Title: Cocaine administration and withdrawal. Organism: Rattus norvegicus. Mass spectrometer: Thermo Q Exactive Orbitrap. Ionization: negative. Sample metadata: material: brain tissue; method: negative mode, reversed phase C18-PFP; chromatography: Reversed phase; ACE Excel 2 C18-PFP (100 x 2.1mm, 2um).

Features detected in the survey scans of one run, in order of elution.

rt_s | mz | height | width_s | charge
87 | 130.0 | 1.1e6 | 2 | 1
87 | 461.9 | 7.3e4 | 2 | 1
87 | 310.1 | 6.9e4 | 2 | 1
88 | 218.1 | 1.9e6 | 2 | 1
88 | 437.1 | 5.5e5 | 2 | 1
89 | 232.1 | 7.8e4 | 2 | 1
90 | 247.1 | 9.6e4 | 2 | 1
91 | 443.2 | 1.9e5 | 2 | 1
92 | 314.2 | 6.7e4 | 2 | 1
93 | 405.2 | 2.7e5 | 2 | 1
94 | 673.1 | 1.6e5 | 1 | 1
94 | 267.1 | 2.3e6 | 2 | 1
94 | 535.0 | 3.5e5 | 2 | 1
94 | 802.9 | 2.0e5 | 2 | 1
94 | 275.1 | 1.6e5 | 2 | 1
95 | 429.2 | 6.7e4 | 2 | 1
96 | 283.1 | 1.8e5 | 3 | 1
96 | 380.2 | 1.3e5 | 2 | 1
97 | 412.1 | 9.6e4 | 2 | 1
97 | 282.1 | 7.0e5 | 2 | -
97 | 170.0 | 9.5e4 | 2 | -
97 | 203.0 | 7.3e4 | 2 | 1
101 | 274.1 | 8.5e4 | 2 | 1
101 | 210.0 | 1.3e5 | 2 | 1
103 | 369.1 | 1.6e5 | 2 | 1
108 | 369.2 | 1.7e5 | 2 | 1
109 | 585.0 | 6.7e5 | 2 | 1
109 | 292.1 | 6.2e5 | 2 | 1
109 | 207.1 | 1.2e5 | 2 | -
109 | 900.1 | 8.5e4 | 2 | 1
111 | 233.0 | 3.5e5 | 2 | 1
112 | 296.1 | 1.1e5 | 2 | 1
112 | 364.2 | 6.7e4 | 2 | 1
113 | 867.2 | 8.7e4 | 2 | -
115 | 220.1 | 6.7e4 | 2 | 1
116 | 172.1 | 9.8e5 | 2 | 1
116 | 188.1 | 2.9e5 | 2 | 1
116 | 171.3 | 8.7e4 | 3 | -
118 | 164.1 | 1.5e6 | 2 | 1
118 | 274.0 | 5.8e5 | 2 | 1
118 | 434.1 | 8.0e4 | 2 | 1
118 | 217.0 | 1.0e5 | 2 | -
119 | 222.1 | 7.0e4 | 2 | 1
119 | 266.0 | 6.4e4 | 2 | 1
122 | 345.1 | 7.7e4 | 2 | 1
124 | 258.1 | 1.8e5 | 2 | 1
124 | 235.1 | 1.8e5 | 2 | 1
124 | 173.0 | 9.4e4 | 2 | 1
124 | 960.5 | 8.2e4 | 4 | 1
125 | 518.2 | 1.9e5 | 2 | 1
127 | 188.0 | 5.7e5 | 2 | 1
128 | 326.1 | 2.7e5 | 2 | 1
128 | 515.0 | 1.2e5 | 2 | 1
129 | 683.0 | 1.3e5 | 2 | 1
130 | 356.1 | 2.0e6 | 2 | 1
130 | 712.9 | 1.1e6 | 2 | 1
130 | 712.2 | 1.2e5 | 3 | -
130 | 564.8 | 4.7e5 | 2 | 1
130 | 564.0 | 7.9e4 | 2 | -
131 | 208.1 | 3.0e6 | 2 | 1
131 | 417.1 | 7.8e5 | 2 | 1
131 | 207.2 | 3.0e5 | 2 | -
131 | 416.2 | 2.6e5 | 2 | -
131 | 574.0 | 2.0e5 | 2 | 1
131 | 648.4 | 1.8e5 | 2 | 1
131 | 439.3 | 6.9e4 | 2 | 1
131 | 721.9 | 6.8e4 | 2 | 1
131 | 365.1 | 4.5e5 | 2 | 1
131 | 643.3 | 8.9e4 | 1 | -
131 | 549.2 | 8.7e4 | 2 | 1
131 | 573.3 | 6.3e4 | 3 | -
132 | 412.1 | 3.1e5 | 2 | 1
132 | 272.2 | 1.1e5 | 2 | 1
132 | 638.3 | 8.6e4 | 2 | 1
132 | 500.4 | 7.2e4 | 2 | 1
132 | 411.2 | 6.7e4 | 2 | -
132 | 203.1 | 2.4e6 | 2 | 1
132 | 407.0 | 8.2e5 | 2 | 1
132 | 544.0 | 2.4e5 | 2 | 1
132 | 568.9 | 8.8e4 | 3 | -
132 | 427.2 | 6.9e4 | 2 | 1
132 | 633.3 | 2.2e5 | 2 | 1
133 | 241.2 | 8.8e4 | 2 | 1
133 | 222.1 | 7.0e4 | 2 | 1
135 | 712.9 | 6.6e4 | 2 | 1
135 | 356.1 | 3.2e5 | 2 | 1
137 | 249.1 | 2.2e5 | 2 | 1
139 | 194.0 | 2.3e5 | 2 | 1
143 | 920.6 | 1.0e5 | 4 | -
144 | 444.1 | 9.1e4 | 2 | 1
147 | 231.1 | 1.0e5 | 2 | 1
147 | 224.0 | 8.9e4 | 2 | -
152 | 202.1 | 1.0e5 | 3 | 1
155 | 612.1 | 8.4e4 | 4 | -
157 | 414.1 | 1.7e5 | 3 | 1
159 | 389.1 | 2.4e5 | 2 | 1
162 | 236.1 | 9.7e4 | 2 | 1
163 | 446.1 | 8.2e4 | 2 | 1
163 | 857.2 | 6.8e4 | 4 | -
164 | 414.1 | 1.9e5 | 2 | 1
164 | 422.1 | 6.4e4 | 6 | 1
165 | 187.0 | 1.4e5 | 2 | 1
166 | 800.9 | 7.1e4 | 2 | 1
167 | 400.2 | 3.8e5 | 2 | 1
170 | 739.2 | 9.8e4 | 2 | 1
175 | 198.0 | 4.8e6 | 2 | 1
175 | 200.0 | 1.5e6 | 2 | 1
175 | 396.9 | 1.4e6 | 2 | 1
175 | 398.9 | 8.4e5 | 2 | 1
175 | 821.0 | 1.1e5 | 2 | 1
175 | 419.1 | 1.1e5 | 2 | 1
175 | 818.9 | 8.9e4 | 2 | 1
175 | 471.2 | 7.7e4 | 2 | 1
175 | 421.2 | 6.6e4 | 2 | 1
175 | 396.2 | 1.0e5 | 3 | -
175 | 620.2 | 9.4e4 | 3 | 1
175 | 618.2 | 7.5e4 | 2 | 1
175 | 302.2 | 7.2e4 | 2 | 1
176 | 736.0 | 2.0e5 | 1 | 1
176 | 738.1 | 7.3e4 | 1 | 1
176 | 445.9 | 6.8e4 | 2 | 1
176 | 443.9 | 2.0e5 | 2 | 1
176 | 371.1 | 7.0e4 | 2 | 1
176 | 245.1 | 5.8e5 | 2 | 1
176 | 360.1 | 5.7e5 | 4 | 1
176 | 605.9 | 2.5e5 | 2 | 1
176 | 362.1 | 2.1e5 | 4 | 1
176 | 783.4 | 2.0e5 | 2 | 1
176 | 491.0 | 1.5e5 | 2 | 1
176 | 607.9 | 8.5e4 | 2 | 1
176 | 246.0 | 8.3e4 | 3 | 1
176 | 537.1 | 7.2e4 | 2 | 1
177 | 721.0 | 2.4e5 | 3 | 1
177 | 723.0 | 1.8e5 | 4 | 1
180 | 735.9 | 7.3e4 | 2 | 1
181 | 255.1 | 7.6e5 | 2 | 1
181 | 751.0 | 2.6e5 | 2 | 1
185 | 970.2 | 8.8e4 | 2 | 1
185 | 265.1 | 1.4e5 | 2 | 1
186 | 293.1 | 7.0e4 | 2 | 1
188 | 226.1 | 9.5e4 | 2 | 1
189 | 242.0 | 9.9e5 | 2 | 1
189 | 244.0 | 9.4e5 | 2 | 1
189 | 486.8 | 3.2e5 | 2 | 1
189 | 488.8 | 1.8e5 | 2 | 1
189 | 484.8 | 1.7e5 | 2 | -
189 | 486.1 | 1.2e5 | 2 | -
189 | 509.0 | 7.3e4 | 3 | 1
189 | 528.3 | 1.2e5 | 2 | 1
208 | 952.2 | 2.1e5 | 2 | 1
208 | 895.6 | 1.6e5 | 3 | 1
208 | 935.3 | 8.5e4 | 4 | 1
208 | 850.7 | 1.1e5 | 2 | 1
211 | 723.4 | 1.3e5 | 2 | -
212 | 774.2 | 1.4e5 | 2 | -
216 | 799.0 | 7.4e4 | 2 | -
217 | 451.4 | 1.3e5 | 2 | 1
217 | 513.1 | 9.4e4 | 2 | 1
229 | 615.0 | 7.8e4 | 2 | 1
231 | 665.7 | 6.8e4 | 3 | 1
235 | 596.9 | 9.9e4 | 2 | 1
238 | 680.4 | 7.3e4 | 3 | -
244 | 158.2 | 2.7e6 | 2 | 1
245 | 157.3 | 4.0e5 | 2 | -
245 | 156.3 | 7.0e4 | 2 | -
247 | 487.3 | 1.2e6 | 2 | 1
247 | 243.3 | 3.4e5 | 2 | -
247 | 975.4 | 1.4e5 | 2 | 1
247 | 509.3 | 1.3e5 | 3 | 1
247 | 997.5 | 7.3e4 | 2 | 1
248 | 244.0 | 6.3e4 | 2 | -
248 | 283.2 | 1.6e5 | 2 | 1
250 | 444.2 | 1.4e5 | 2 | 1
264 | 285.2 | 4.4e5 | 2 | 1
267 | 471.3 | 8.5e4 | 2 | 1
267 | 444.3 | 8.0e4 | 2 | 1
271 | 471.3 | 1.6e5 | 2 | 1
272 | 333.3 | 2.9e5 | 2 | 1
277 | 335.2 | 6.7e4 | 2 | 1
278 | 239.2 | 6.6e4 | 2 | 1
279 | 293.2 | 5.7e5 | 2 | 1
280 | 311.3 | 8.7e5 | 2 | 1
280 | 333.3 | 7.8e4 | 2 | 1
280 | 155.2 | 7.7e4 | 2 | -
281 | 243.1 | 2.0e5 | 2 | 1
282 | 305.1 | 8.0e4 | 2 | 1
283 | 364.2 | 7.0e4 | 2 | 1
288 | 380.0 | 1.1e5 | 2 | 1
288 | 382.0 | 6.8e4 | 2 | 1
289 | 422.2 | 9.3e4 | 2 | 1
292 | 313.3 | 4.0e5 | 2 | 1
292 | 112.0 | 1.8e5 | 265 | -
292 | 277.2 | 6.5e4 | 2 | 1
293 | 361.2 | 8.5e4 | 2 | 1
294 | 190.2 | 6.8e6 | 2 | 1
294 | 188.5 | 2.2e5 | 2 | -
295 | 189.4 | 1.5e6 | 2 | -
295 | 241.2 | 6.9e5 | 3 | 1
295 | 215.2 | 1.2e5 | 2 | 1
297 | 422.3 | 9.3e4 | 2 | 1
299 | 514.3 | 1.1e5 | 2 | 1
300 | 243.2 | 2.2e5 | 2 | 1
301 | 241.2 | 3.4e5 | 2 | 1
301 | 407.4 | 8.0e5 | 2 | 1
301 | 837.6 | 1.1e5 | 2 | 1
301 | 491.0 | 9.7e4 | 2 | 1
302 | 223.2 | 8.4e4 | 2 | 1
303 | 243.2 | 2.0e6 | 2 | 1
304 | 221.1 | 2.2e6 | 1 | 1
304 | 269.2 | 2.8e5 | 3 | -
304 | 267.1 | 6.5e4 | 2 | -
304 | 255.2 | 1.8e5 | 2 | 1
304 | 197.1 | 1.7e5 | 2 | 1
304 | 327.2 | 7.1e4 | 3 | 1
305 | 277.2 | 5.1e5 | 2 | 1
306 | 249.1 | 2.3e5 | 1 | 1
307 | 271.3 | 7.6e5 | 3 | 1
307 | 270.4 | 6.4e4 | 3 | -
307 | 241.2 | 3.2e5 | 2 | 1
307 | 659.3 | 3.0e5 | 2 | 1
307 | 681.2 | 1.0e5 | 2 | 1
307 | 293.2 | 6.4e4 | 5 | -
308 | 635.3 | 1.6e6 | 2 | 1
308 | 317.2 | 3.7e5 | 2 | 1
308 | 657.2 | 2.7e5 | 2 | 1
308 | 295.2 | 2.3e5 | 4 | 1
309 | 391.3 | 1.4e5 | 1 | 1
309 | 267.2 | 7.4e4 | 1 | -
309 | 319.3 | 6.5e4 | 7 | -
310 | 223.2 | 3.6e6 | 2 | 1
310 | 470.8 | 1.4e5 | 1 | 1
310 | 247.1 | 1.6e7 | 1 | 1
310 | 494.8 | 5.3e5 | 1 | 1
310 | 211.2 | 4.4e5 | 1 | 1
310 | 330.1 | 1.4e5 | 2 | -
310 | 199.2 | 2.4e6 | 2 | 1
310 | 661.3 | 1.2e6 | 2 | 1
310 | 297.2 | 1.1e6 | 2 | -
310 | 683.3 | 2.7e5 | 2 | 1
311 | 263.2 | 1.1e5 | 2 | 1
311 | 285.3 | 1.6e5 | 2 | -
312 | 445.4 | 8.0e4 | 2 | 1
313 | 261.2 | 1.8e5 | 2 | 1
313 | 457.4 | 8.1e4 | 2 | -
313 | 225.2 | 2.2e7 | 2 | 1
313 | 450.8 | 4.0e5 | 2 | 1
313 | 270.9 | 2.1e5 | 1 | -
313 | 663.3 | 1.5e5 | 2 | 1
313 | 265.1 | 9.9e4 | 2 | 1
314 | 297.2 | 1.6e6 | 2 | -
314 | 475.0 | 9.6e5 | 1 | 1
314 | 873.2 | 1.6e5 | 4 | 1
314 | 252.3 | 9.4e4 | 3 | -
314 | 249.2 | 4.1e7 | 2 | 1
314 | 498.9 | 3.6e6 | 2 | 1
314 | 462.8 | 1.8e6 | 1 | 1
314 | 497.9 | 7.1e5 | 2 | -
314 | 438.9 | 5.7e5 | 3 | 1
314 | 294.8 | 5.0e5 | 2 | -
314 | 273.2 | 2.3e5 | 2 | 1
314 | 438.3 | 1.6e5 | 3 | -
314 | 286.2 | 9.0e4 | 2 | -
314 | 546.3 | 8.9e4 | 2 | -
314 | 441.3 | 8.7e4 | 2 | 1
314 | 365.2 | 8.2e4 | 2 | -
314 | 461.0 | 6.5e4 | 2 | -
315 | 213.2 | 4.6e7 | 2 | 1
315 | 299.2 | 8.0e6 | 2 | 1
315 | 426.9 | 3.3e6 | 2 | -
315 | 258.9 | 3.6e5 | 2 | 1
315 | 591.3 | 3.4e5 | 2 | -
315 | 237.2 | 2.1e5 | 3 | -
315 | 548.4 | 2.1e5 | 3 | -
315 | 645.8 | 1.2e5 | 3 | -
315 | 429.1 | 7.2e4 | 2 | -
315 | 399.1 | 1.4e5 | 2 | 1
315 | 488.4 | 1.3e5 | 2 | -
316 | 275.2 | 2.6e7 | 1 | 1
316 | 551.2 | 4.6e5 | 2 | -
316 | 331.3 | 4.5e5 | 7 | 1
316 | 320.9 | 2.9e5 | 1 | 1
316 | 345.4 | 1.1e5 | 8 | -
316 | 311.2 | 6.1e5 | 2 | 1
316 | 263.2 | 4.4e5 | 2 | 1
316 | 527.9 | 3.2e5 | 3 | -
316 | 542.3 | 2.2e5 | 2 | 1
316 | 233.3 | 1.6e5 | 1 | -
316 | 257.3 | 1.0e5 | 3 | -
316 | 887.1 | 9.3e4 | 5 | 1
316 | 251.2 | 2.8e7 | 2 | 1
316 | 617.3 | 3.7e6 | 1 | 1
316 | 502.8 | 1.1e6 | 1 | 1
316 | 291.3 | 6.2e5 | 1 | 1
316 | 490.8 | 6.1e5 | 1 | 1
316 | 287.3 | 4.2e5 | 1 | 1
316 | 269.3 | 1.7e5 | 2 | -
316 | 489.7 | 1.4e5 | 3 | -
316 | 514.9 | 1.1e5 | 1 | -
316 | 363.6 | 6.4e4 | 1 | -
317 | 239.2 | 8.1e6 | 2 | 1
317 | 593.3 | 3.9e6 | 2 | 1
317 | 518.3 | 3.3e5 | 2 | 1
317 | 285.0 | 1.8e5 | 2 | -
317 | 542.8 | 1.5e5 | 4 | -
317 | 227.2 | 3.9e7 | 1 | 1
317 | 254.4 | 1.0e7 | 1 | 1
317 | 454.9 | 3.0e6 | 1 | 1
317 | 482.1 | 1.3e6 | 2 | 1
317 | 273.0 | 5.6e5 | 1 | -
317 | 466.8 | 4.2e5 | 1 | -
317 | 480.1 | 3.9e5 | 1 | -
317 | 509.4 | 1.9e5 | 2 | -
317 | 528.9 | 1.7e6 | 2 | -
317 | 494.3 | 9.2e5 | 2 | -
317 | 552.9 | 5.0e5 | 2 | -
317 | 323.0 | 3.2e5 | 2 | -
317 | 337.2 | 1.1e5 | 5 | -
318 | 301.3 | 1.0e8 | 2 | 1
318 | 602.8 | 2.1e7 | 2 | 1
318 | 569.3 | 1.4e7 | 2 | 1
318 | 555.0 | 3.1e6 | 2 | -
318 | 504.8 | 2.8e6 | 2 | -
318 | 633.2 | 2.3e5 | 2 | -
318 | 295.2 | 1.9e5 | 2 | -
318 | 646.7 | 1.0e5 | 6 | -
318 | 360.3 | 6.5e4 | 1 | -
318 | 277.3 | 4.6e7 | 2 | 1
318 | 578.9 | 1.4e7 | 2 | -
318 | 554.4 | 4.7e6 | 1 | -
318 | 555.9 | 2.0e6 | 2 | -
319 | 530.9 | 1.0e7 | 2 | 1
319 | 325.2 | 4.1e6 | 2 | 1
319 | 481.3 | 1.5e6 | 2 | -
319 | 265.2 | 5.6e5 | 3 | -
319 | 660.4 | 5.6e5 | 1 | 1
319 | 529.7 | 5.0e5 | 4 | -
319 | 324.0 | 1.5e5 | 3 | -
319 | 366.0 | 7.5e4 | 3 | -
320 | 253.2 | 1.5e8 | 3 | 1
320 | 506.9 | 6.3e7 | 2 | 1
320 | 619.3 | 3.7e7 | 2 | 1
320 | 506.1 | 1.4e7 | 2 | -
320 | 298.9 | 2.6e6 | 2 | 1
320 | 544.2 | 4.4e5 | 2 | -
320 | 290.5 | 8.4e4 | 2 | -
320 | 595.3 | 2.8e7 | 2 | 1
320 | 520.2 | 8.9e5 | 3 | -
320 | 598.5 | 4.5e5 | 2 | 1
320 | 612.4 | 3.2e5 | 3 | 1
320 | 519.0 | 3.1e5 | 4 | -
320 | 271.4 | 2.1e5 | 2 | -
320 | 495.0 | 5.0e6 | 2 | 1
320 | 556.3 | 6.9e5 | 3 | -
321 | 241.3 | 1.5e7 | 1 | 1
321 | 557.0 | 2.6e6 | 1 | -
321 | 580.4 | 5.8e5 | 2 | -
321 | 315.3 | 3.5e5 | 2 | -
321 | 287.0 | 2.1e5 | 1 | -
321 | 685.4 | 1.1e5 | 3 | -
321 | 327.3 | 1.8e7 | 2 | 1
321 | 532.9 | 2.4e6 | 2 | 1
321 | 521.0 | 1.7e6 | 2 | -
321 | 684.4 | 1.3e5 | 3 | -
321 | 292.4 | 9.7e4 | 2 | -
321 | 630.7 | 6.2e6 | 2 | -
321 | 654.8 | 2.2e6 | 2 | -
322 | 558.9 | 2.1e7 | 2 | 1
322 | 606.8 | 2.0e7 | 2 | 1
322 | 558.1 | 2.8e6 | 2 | -
322 | 605.6 | 1.8e6 | 2 | -
322 | 581.4 | 1.4e6 | 2 | -
322 | 629.7 | 1.1e6 | 2 | -
322 | 481.3 | 4.9e5 | 2 | -
322 | 645.4 | 2.8e5 | 2 | -
322 | 604.2 | 2.4e5 | 2 | -
322 | 350.0 | 1.7e5 | 2 | -
322 | 372.8 | 9.2e4 | 2 | -
322 | 303.3 | 1.0e8 | 2 | 1
322 | 279.3 | 8.3e7 | 2 | 1
322 | 606.9 | 2.7e7 | 2 | 1
322 | 583.9 | 8.2e6 | 2 | -
322 | 583.1 | 8.0e6 | 2 | -
322 | 339.3 | 1.7e6 | 2 | 1
322 | 297.4 | 4.0e5 | 2 | 1
322 | 349.0 | 3.8e5 | 2 | -
322 | 947.3 | 1.4e5 | 2 | -
322 | 626.8 | 9.6e4 | 2 | -
323 | 621.4 | 4.1e6 | 2 | 1
323 | 638.4 | 9.2e5 | 2 | 1
323 | 496.3 | 5.6e5 | 2 | -
323 | 570.3 | 5.4e5 | 2 | -
323 | 545.8 | 4.8e5 | 2 | -
323 | 291.3 | 4.0e5 | 2 | -
323 | 267.3 | 1.8e7 | 2 | 1
323 | 608.8 | 9.9e6 | 2 | 1
323 | 632.7 | 5.6e6 | 1 | 1
323 | 658.4 | 5.6e6 | 2 | -
323 | 546.5 | 2.7e6 | 2 | -
323 | 547.2 | 2.4e6 | 3 | -
323 | 571.3 | 2.3e6 | 2 | 1
